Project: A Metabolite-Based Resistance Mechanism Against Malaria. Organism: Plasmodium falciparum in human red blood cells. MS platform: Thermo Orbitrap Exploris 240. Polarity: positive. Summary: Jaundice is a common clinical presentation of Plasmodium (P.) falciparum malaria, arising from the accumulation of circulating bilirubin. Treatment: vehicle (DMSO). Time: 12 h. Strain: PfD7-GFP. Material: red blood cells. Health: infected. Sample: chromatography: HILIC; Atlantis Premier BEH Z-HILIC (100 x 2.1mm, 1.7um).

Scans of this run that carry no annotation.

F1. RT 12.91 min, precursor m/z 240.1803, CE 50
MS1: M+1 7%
m/z | Relative intensity
----- | -----
53.6646 | 99
70.6654 | 98
169.0515 | 97
182.7099 | 100
216.5279 | 90
222.0105 | 97

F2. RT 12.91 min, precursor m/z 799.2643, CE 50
m/z | Relative intensity
----- | -----
799.2994 | 100
1329.4835 | 51

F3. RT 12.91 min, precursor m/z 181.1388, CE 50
m/z | Relative intensity
----- | -----
61.0591 | 48
74.0784 | 100
79.9610 | 12
121.0878 | 24
181.1392 | 20

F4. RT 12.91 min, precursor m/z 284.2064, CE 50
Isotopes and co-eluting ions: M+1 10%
m/z | Relative intensity
----- | -----
94.8147 | 100
130.3835 | 79
194.0136 | 78

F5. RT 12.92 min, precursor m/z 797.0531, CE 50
m/z | Relative intensity
----- | -----
587.4082 | 100

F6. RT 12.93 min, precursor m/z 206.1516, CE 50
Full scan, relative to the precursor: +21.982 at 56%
m/z | Relative intensity
----- | -----
56.8784 | 77
79.0043 | 78
84.0807 | 95
88.1754 | 84
124.0425 | 100

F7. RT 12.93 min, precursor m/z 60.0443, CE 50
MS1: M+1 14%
m/z | Relative intensity
----- | -----
42.0338 | 3
43.0178 | 38
60.0443 | 100

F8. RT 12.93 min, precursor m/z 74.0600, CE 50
m/z | Relative intensity
----- | -----
46.0651 | 100
74.0600 | 8

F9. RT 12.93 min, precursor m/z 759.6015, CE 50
m/z | Relative intensity
----- | -----
84.0808 | 80
86.0972 | 68
110.0714 | 99
120.0811 | 100
209.2120 | 64

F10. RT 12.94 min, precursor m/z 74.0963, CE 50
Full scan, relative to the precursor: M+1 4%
m/z | Relative intensity
----- | -----
46.0651 | 10
74.0964 | 100

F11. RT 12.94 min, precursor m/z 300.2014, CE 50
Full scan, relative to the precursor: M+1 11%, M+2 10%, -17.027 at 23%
m/z | Relative intensity
----- | -----
65.9108 | 86
95.0321 | 96
98.9004 | 100
140.0934 | 100
145.0327 | 93
183.9781 | 93
184.7753 | 93

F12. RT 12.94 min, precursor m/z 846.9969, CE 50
m/z | Relative intensity
----- | -----
110.0716 | 100
112.9583 | 28
124.0643 | 26
163.0775 | 26
275.7287 | 28
363.2517 | 32
422.3997 | 26
531.7448 | 27
570.3422 | 30

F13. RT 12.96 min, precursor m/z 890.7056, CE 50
m/z | Relative intensity
----- | -----
553.3207 | 91
582.9059 | 100

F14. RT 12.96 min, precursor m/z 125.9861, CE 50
m/z | Relative intensity
----- | -----
40.3338 | 72
43.6122 | 72
49.0111 | 66
71.2430 | 59
108.0444 | 100

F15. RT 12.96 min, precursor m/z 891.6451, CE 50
m/z | Relative intensity
----- | -----
110.0711 | 100
120.0810 | 33
125.8773 | 11
129.1024 | 25

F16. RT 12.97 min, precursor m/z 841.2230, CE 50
m/z | Relative intensity
----- | -----
654.3589 | 100
818.3856 | 41

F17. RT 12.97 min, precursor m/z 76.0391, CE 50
m/z | Relative intensity
----- | -----
50.8942 | 49
76.0392 | 100

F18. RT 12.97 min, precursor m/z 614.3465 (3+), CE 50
m/z | Relative intensity
----- | -----
205.8215 | 82
228.4366 | 89
237.7019 | 73
324.1159 | 86
340.5912 | 81
485.5543 | 84
663.5446 | 78
695.0453 | 73
725.4078 | 75
746.1547 | 81
794.7205 | 100
1693.8008 | 92

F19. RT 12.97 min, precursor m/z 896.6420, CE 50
m/z | Relative intensity
----- | -----
110.0712 | 100
120.0808 | 19
129.1024 | 33
326.0379 | 11

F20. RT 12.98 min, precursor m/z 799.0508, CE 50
m/z | Relative intensity
----- | -----
84.0808 | 60
86.0965 | 39
93.0446 | 26
110.0715 | 100
539.0111 | 27

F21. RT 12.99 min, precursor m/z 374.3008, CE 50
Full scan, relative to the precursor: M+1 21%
m/z | Relative intensity
----- | -----
68.2332 | 68
94.2528 | 100
97.5322 | 72
124.6342 | 69
194.3095 | 64

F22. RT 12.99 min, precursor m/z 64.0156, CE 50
m/z | Relative intensity
----- | -----
53.9599 | 96
59.4430 | 100

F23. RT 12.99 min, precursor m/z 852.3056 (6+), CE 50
m/z | Relative intensity
----- | -----
373.4472 | 85
428.8813 | 78
614.1219 | 75
1482.2384 | 86
3456.5486 | 100

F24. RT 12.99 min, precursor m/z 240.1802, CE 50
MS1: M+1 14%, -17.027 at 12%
m/z | Relative intensity
----- | -----
54.9789 | 100
61.8426 | 98
64.6391 | 100

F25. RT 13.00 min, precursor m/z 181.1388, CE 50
m/z | Relative intensity
----- | -----
61.0590 | 41
74.0785 | 100
121.0874 | 24
135.1142 | 9
164.1129 | 7
181.1390 | 33

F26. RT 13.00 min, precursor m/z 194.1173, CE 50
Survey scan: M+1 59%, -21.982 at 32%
m/z | Relative intensity
----- | -----
49.0126 | 5
58.0652 | 21
107.0493 | 22
135.0440 | 100
194.1171 | 44

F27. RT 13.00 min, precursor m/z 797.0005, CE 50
m/z | Relative intensity
----- | -----
458.8755 | 100
471.5943 | 87
546.8834 | 88

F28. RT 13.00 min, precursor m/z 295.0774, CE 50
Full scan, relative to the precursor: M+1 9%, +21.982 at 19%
m/z | Relative intensity
----- | -----
154.1855 | 81
193.7534 | 89
197.4666 | 100
246.0618 | 84
254.9682 | 88

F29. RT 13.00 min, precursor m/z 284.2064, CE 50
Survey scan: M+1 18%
m/z | Relative intensity
----- | -----
189.2630 | 79
258.5853 | 100

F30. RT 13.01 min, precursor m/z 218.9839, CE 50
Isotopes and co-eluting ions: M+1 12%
m/z | Relative intensity
----- | -----
84.1145 | 84
94.1202 | 72
136.9311 | 100
172.9513 | 72

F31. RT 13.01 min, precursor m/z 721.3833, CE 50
m/z | Relative intensity
----- | -----
84.0806 | 71
91.0399 | 65
100.1150 | 64
110.0710 | 100
678.3273 | 66

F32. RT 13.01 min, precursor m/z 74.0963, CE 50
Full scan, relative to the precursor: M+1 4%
m/z | Relative intensity
----- | -----
46.0651 | 11
74.0964 | 100

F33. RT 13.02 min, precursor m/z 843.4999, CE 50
m/z | Relative intensity
----- | -----
110.0719 | 100
129.1027 | 21
187.5329 | 24
187.5530 | 21
205.7043 | 19
222.4998 | 22
259.4246 | 22
296.3132 | 21

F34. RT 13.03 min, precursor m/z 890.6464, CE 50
m/z | Relative intensity
----- | -----
423.2007 | 60
637.3329 | 56
654.3558 | 100
663.8284 | 50
767.4343 | 69
866.4908 | 60

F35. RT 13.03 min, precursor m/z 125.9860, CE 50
m/z | Relative intensity
----- | -----
43.2767 | 79
44.7901 | 92
72.2136 | 86
84.9596 | 100
108.0448 | 77

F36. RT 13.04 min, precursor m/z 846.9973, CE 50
m/z | Relative intensity
----- | -----
110.0713 | 100
120.0807 | 28
129.1021 | 26
759.1885 | 20

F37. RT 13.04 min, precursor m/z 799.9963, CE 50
m/z | Relative intensity
----- | -----
84.0808 | 97
105.9521 | 45
110.0716 | 100
208.1880 | 42
504.9276 | 48
608.4736 | 48

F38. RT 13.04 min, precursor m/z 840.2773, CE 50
m/z | Relative intensity
----- | -----
95.0873 | 37
110.0715 | 100
113.4478 | 37
277.6685 | 39
289.6154 | 49
730.2200 | 37

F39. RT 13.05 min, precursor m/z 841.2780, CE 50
m/z | Relative intensity
----- | -----
767.4451 | 100

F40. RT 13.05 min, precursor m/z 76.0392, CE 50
m/z | Relative intensity
----- | -----
52.3097 | 100

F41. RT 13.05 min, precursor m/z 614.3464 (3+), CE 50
m/z | Relative intensity
----- | -----
154.0582 | 65
228.4371 | 100
260.6888 | 70
340.6002 | 80
930.4783 | 70

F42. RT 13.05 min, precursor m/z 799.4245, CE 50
m/z | Relative intensity
----- | -----
84.0805 | 36
86.0964 | 36
110.0710 | 100
158.1909 | 18

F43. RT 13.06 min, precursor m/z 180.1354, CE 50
m/z | Relative intensity
----- | -----
61.0590 | 57
72.9848 | 19
73.0751 | 100
74.0787 | 65
120.0843 | 26
125.9783 | 21
180.1368 | 33

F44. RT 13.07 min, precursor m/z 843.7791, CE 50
m/z | Relative intensity
----- | -----
403.3163 | 87
404.4718 | 77
420.7296 | 78
421.4825 | 74
443.2243 | 71
463.3792 | 78
504.6959 | 74
548.1677 | 83
620.4741 | 81
633.0370 | 79
635.0289 | 96
640.2758 | 79
669.1191 | 100
706.2310 | 91

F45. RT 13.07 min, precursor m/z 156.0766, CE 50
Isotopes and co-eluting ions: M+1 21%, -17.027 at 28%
m/z | Relative intensity
----- | -----
46.6297 | 8
50.5013 | 8
52.1878 | 8
67.2166 | 9
88.1778 | 8
93.0447 | 8
110.0711 | 100
113.1075 | 11

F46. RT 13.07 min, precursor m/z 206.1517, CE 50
m/z | Relative intensity
----- | -----
70.0654 | 59
145.1672 | 53
173.0548 | 58
206.1520 | 100

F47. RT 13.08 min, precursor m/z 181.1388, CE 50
m/z | Relative intensity
----- | -----
61.0589 | 38
74.0785 | 100
75.0625 | 3
76.0940 | 5
117.1037 | 3
121.0873 | 25
135.1141 | 10
164.1124 | 8
181.1390 | 29

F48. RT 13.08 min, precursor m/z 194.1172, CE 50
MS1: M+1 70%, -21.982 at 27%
m/z | Relative intensity
----- | -----
58.0651 | 36
107.0493 | 19
135.0441 | 100
194.1171 | 52

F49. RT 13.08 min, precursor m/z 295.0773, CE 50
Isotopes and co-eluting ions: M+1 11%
m/z | Relative intensity
----- | -----
63.1454 | 69
105.9552 | 69
148.3361 | 78
176.3746 | 83
206.9985 | 76
228.4361 | 100

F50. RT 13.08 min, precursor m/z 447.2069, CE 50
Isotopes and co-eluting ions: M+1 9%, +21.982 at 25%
m/z | Relative intensity
----- | -----
70.0654 | 100
158.1983 | 59
193.9058 | 61
218.0191 | 69

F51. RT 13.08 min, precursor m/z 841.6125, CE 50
m/z | Relative intensity
----- | -----
500.3068 | 73
654.3547 | 100

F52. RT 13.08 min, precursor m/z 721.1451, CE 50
m/z | Relative intensity
----- | -----
93.9001 | 87
110.0716 | 100
129.1029 | 81
454.8452 | 93
556.9208 | 92

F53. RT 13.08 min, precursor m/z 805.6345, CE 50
m/z | Relative intensity
----- | -----
103.2531 | 72
429.7283 | 100
449.7159 | 79

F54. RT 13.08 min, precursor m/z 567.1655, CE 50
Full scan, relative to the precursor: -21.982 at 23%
m/z | Relative intensity
----- | -----
64.5494 | 82
74.0526 | 79
74.1932 | 100
79.1628 | 82
108.5251 | 83
154.4657 | 89
276.5337 | 96
360.3265 | 89
440.3316 | 87

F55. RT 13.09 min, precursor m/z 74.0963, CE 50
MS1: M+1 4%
m/z | Relative intensity
----- | -----
46.0651 | 11
74.0964 | 100

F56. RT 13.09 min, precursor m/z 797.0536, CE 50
m/z | Relative intensity
----- | -----
452.4762 | 74
767.4456 | 100

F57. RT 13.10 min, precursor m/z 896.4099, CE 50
m/z | Relative intensity
----- | -----
110.0712 | 100
120.0813 | 30
129.1027 | 30
136.0746 | 10
357.7378 | 10
602.6843 | 11

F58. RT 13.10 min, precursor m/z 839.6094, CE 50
m/z | Relative intensity
----- | -----
110.0725 | 100
119.0162 | 73
132.9013 | 81
167.0322 | 88
186.1821 | 99
755.7391 | 83

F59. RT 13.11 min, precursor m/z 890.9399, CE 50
m/z | Relative intensity
----- | -----
405.1370 | 53
654.3652 | 55
767.4393 | 100
874.3932 | 62

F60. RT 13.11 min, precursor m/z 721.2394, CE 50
m/z | Relative intensity
----- | -----
84.0809 | 100
86.0964 | 82
110.0711 | 80
120.0806 | 75
578.8583 | 62

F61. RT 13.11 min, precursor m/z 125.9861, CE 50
m/z | Relative intensity
----- | -----
42.9669 | 55
48.3501 | 47
53.3972 | 45
54.7183 | 48
58.9231 | 49
64.4369 | 45
84.9600 | 100

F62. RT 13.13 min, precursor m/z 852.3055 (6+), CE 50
m/z | Relative intensity
----- | -----
526.1773 | 100
528.7993 | 99

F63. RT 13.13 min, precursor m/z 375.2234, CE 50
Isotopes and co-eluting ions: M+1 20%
m/z | Relative intensity
----- | -----
77.8743 | 24
94.0238 | 22
100.0757 | 25
117.1025 | 100
375.2249 | 46
